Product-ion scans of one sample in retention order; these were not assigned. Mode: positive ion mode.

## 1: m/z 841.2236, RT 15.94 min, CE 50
- abundant (>50%): 572.1519

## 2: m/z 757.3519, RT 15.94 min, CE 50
- abundant (>50%): 110.0713, 84.0808
- less abundant (10-50%): 671.3859, 424.3494, 204.9487, 157.9124

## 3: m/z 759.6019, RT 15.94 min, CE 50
- abundant (>50%): 568.9604

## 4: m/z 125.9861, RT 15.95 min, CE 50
- abundant (>50%): 108.0445, 86.1699, 84.9597, 65.3153

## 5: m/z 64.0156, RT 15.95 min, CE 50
- abundant (>50%): 61.4242, 60.5500, 59.5492, 58.3151, 57.8935, 57.8088, 57.0721, 56.4832, 55.0134, 54.1702, 49.7011, 49.3200, 43.2458, 42.9656, 42.2813, 42.2260, 41.7416, 41.6873, 41.5750

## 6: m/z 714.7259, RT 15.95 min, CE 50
- abundant (>50%): 489.9057

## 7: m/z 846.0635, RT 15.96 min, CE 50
- abundant (>50%): 129.1025, 110.0716
- less abundant (10-50%): 197.1449, 120.0812, 100.9780

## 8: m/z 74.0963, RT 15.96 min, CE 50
- abundant (>50%): 74.0964
- less abundant (10-50%): 46.0651

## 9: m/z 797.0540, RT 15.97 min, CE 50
- abundant (>50%): 5911.3564, 3547.1543, 1277.2406

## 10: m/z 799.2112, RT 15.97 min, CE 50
- abundant (>50%): 4301.6313, 2980.4458, 2221.5374, 926.5425

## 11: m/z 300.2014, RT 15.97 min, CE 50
- abundant (>50%): 292.1039, 206.0086, 130.2167, 103.6109

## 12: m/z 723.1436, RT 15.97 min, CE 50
- abundant (>50%): 397.9024, 110.0715, 84.0810
- less abundant (10-50%): 166.1934

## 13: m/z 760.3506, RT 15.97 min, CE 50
- abundant (>50%): 428.5721, 395.9870, 113.7608, 110.0714, 96.4098, 84.0806

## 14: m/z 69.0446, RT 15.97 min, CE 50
- abundant (>50%): 69.0446
- less abundant (10-50%): 47.6317
- low abundance (<10%): 62.9136

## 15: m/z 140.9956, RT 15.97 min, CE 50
- abundant (>50%): 117.9703, 116.9727
- less abundant (10-50%): 109.4516, 93.1839

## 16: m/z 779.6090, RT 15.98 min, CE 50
- abundant (>50%): 753.1234, 733.4420, 725.9233, 707.3781, 666.0709, 661.4062, 644.5633, 606.8455, 546.9627, 527.5367, 472.5912, 435.4389, 430.4709, 401.5020

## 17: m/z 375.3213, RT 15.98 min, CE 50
- abundant (>50%): 186.4629, 83.1067, 76.1273, 71.7407, 59.4505, 55.2162

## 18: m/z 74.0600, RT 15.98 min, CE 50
- abundant (>50%): 46.0651
- low abundance (<10%): 74.0601

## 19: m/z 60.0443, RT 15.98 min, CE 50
- abundant (>50%): 60.0444
- less abundant (10-50%): 43.0178
- low abundance (<10%): 42.0338

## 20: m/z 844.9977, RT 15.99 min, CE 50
- abundant (>50%): 110.0717
- less abundant (10-50%): 319.3794, 180.1759, 173.9756, 120.0797

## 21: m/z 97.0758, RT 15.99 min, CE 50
- abundant (>50%): 97.0760
- less abundant (10-50%): 87.6484, 64.2509, 43.5137

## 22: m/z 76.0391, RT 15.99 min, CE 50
- abundant (>50%): 61.9728, 55.7045, 49.8211, 48.5619

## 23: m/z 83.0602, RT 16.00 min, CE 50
- abundant (>50%): 42.0338
- less abundant (10-50%): 83.0602

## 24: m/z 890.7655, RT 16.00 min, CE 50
- abundant (>50%): 770.9237, 655.3628

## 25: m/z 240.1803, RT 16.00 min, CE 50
- abundant (>50%): 166.0055, 155.3070, 106.8713, 105.3932, 76.2105

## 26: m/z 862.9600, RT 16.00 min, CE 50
- abundant (>50%): 681.5617, 355.8020, 170.6378, 114.3929, 110.0714, 97.6480

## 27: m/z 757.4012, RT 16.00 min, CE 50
- abundant (>50%): 110.0716, 86.0964, 84.0808
- less abundant (10-50%): 727.4113, 398.9756, 284.2652, 223.2092, 83.0605

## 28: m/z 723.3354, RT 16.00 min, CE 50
- abundant (>50%): 274.2987, 265.8047, 110.0712, 86.0966
- less abundant (10-50%): 80.0924

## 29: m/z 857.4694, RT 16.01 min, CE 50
- abundant (>50%): 842.5931, 791.4714, 765.4080, 725.9296

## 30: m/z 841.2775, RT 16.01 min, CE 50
- abundant (>50%): 827.4197, 531.4631, 487.4710

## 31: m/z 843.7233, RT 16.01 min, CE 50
- abundant (>50%): 515.0981

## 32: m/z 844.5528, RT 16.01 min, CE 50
- abundant (>50%): 110.0712
- less abundant (10-50%): 481.7361, 402.8376, 378.6904, 129.1030, 120.0813

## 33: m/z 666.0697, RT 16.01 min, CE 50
- abundant (>50%): 549.3036, 542.8521, 499.3328, 137.1436, 90.9922

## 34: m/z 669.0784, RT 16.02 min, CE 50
- abundant (>50%): 215.5929, 144.2067, 105.3932

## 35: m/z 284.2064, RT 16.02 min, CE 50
- abundant (>50%): 93.0071, 68.7683, 52.0717

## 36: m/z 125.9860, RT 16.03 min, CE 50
- abundant (>50%): 108.0447, 84.9597
- less abundant (10-50%): 88.4286

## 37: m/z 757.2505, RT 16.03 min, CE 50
- abundant (>50%): 110.0717, 84.0809
- less abundant (10-50%): 120.0810, 86.0960

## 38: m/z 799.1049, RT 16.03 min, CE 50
- abundant (>50%): 654.3613

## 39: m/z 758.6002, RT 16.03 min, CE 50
- abundant (>50%): 110.0714
- less abundant (10-50%): 686.5002, 211.2752, 192.9341, 109.3519, 85.7017

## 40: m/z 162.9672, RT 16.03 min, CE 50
- abundant (>50%): 148.6702, 128.3476, 58.8498, 51.6581

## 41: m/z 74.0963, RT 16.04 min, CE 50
- abundant (>50%): 74.0964
- less abundant (10-50%): 46.0651

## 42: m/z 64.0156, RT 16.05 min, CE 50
- abundant (>50%): 50.0524, 41.4070, 40.9077

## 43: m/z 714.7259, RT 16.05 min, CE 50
- abundant (>50%): 555.9928

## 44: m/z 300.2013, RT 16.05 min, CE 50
- abundant (>50%): 243.3170, 183.7099, 175.7349, 143.0364, 133.0291, 93.5635

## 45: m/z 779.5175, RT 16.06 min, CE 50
- abundant (>50%): 601.8884, 467.5140

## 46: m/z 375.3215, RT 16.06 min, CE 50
- abundant (>50%): 220.6984, 148.5163, 77.4185, 76.9986, 75.5497, 64.4785, 58.1522

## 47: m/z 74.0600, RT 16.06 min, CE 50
- abundant (>50%): 46.0651
- low abundance (<10%): 74.0602

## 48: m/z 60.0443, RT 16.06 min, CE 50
- abundant (>50%): 60.0443
- less abundant (10-50%): 43.0178
- low abundance (<10%): 42.0337

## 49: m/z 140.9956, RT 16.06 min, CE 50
- abundant (>50%): 133.1964, 117.9701, 116.9723, 109.0002, 80.1259, 64.6262, 48.4381
- less abundant (10-50%): 82.5201

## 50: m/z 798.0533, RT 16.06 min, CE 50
- abundant (>50%): 110.0714, 84.0807
- less abundant (10-50%): 382.2363, 109.7059, 109.2575, 96.3452

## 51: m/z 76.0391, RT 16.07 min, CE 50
- abundant (>50%): 76.0394
- less abundant (10-50%): 56.3101, 41.9308

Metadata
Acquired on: Thermo Orbitrap Exploris 240
Sample: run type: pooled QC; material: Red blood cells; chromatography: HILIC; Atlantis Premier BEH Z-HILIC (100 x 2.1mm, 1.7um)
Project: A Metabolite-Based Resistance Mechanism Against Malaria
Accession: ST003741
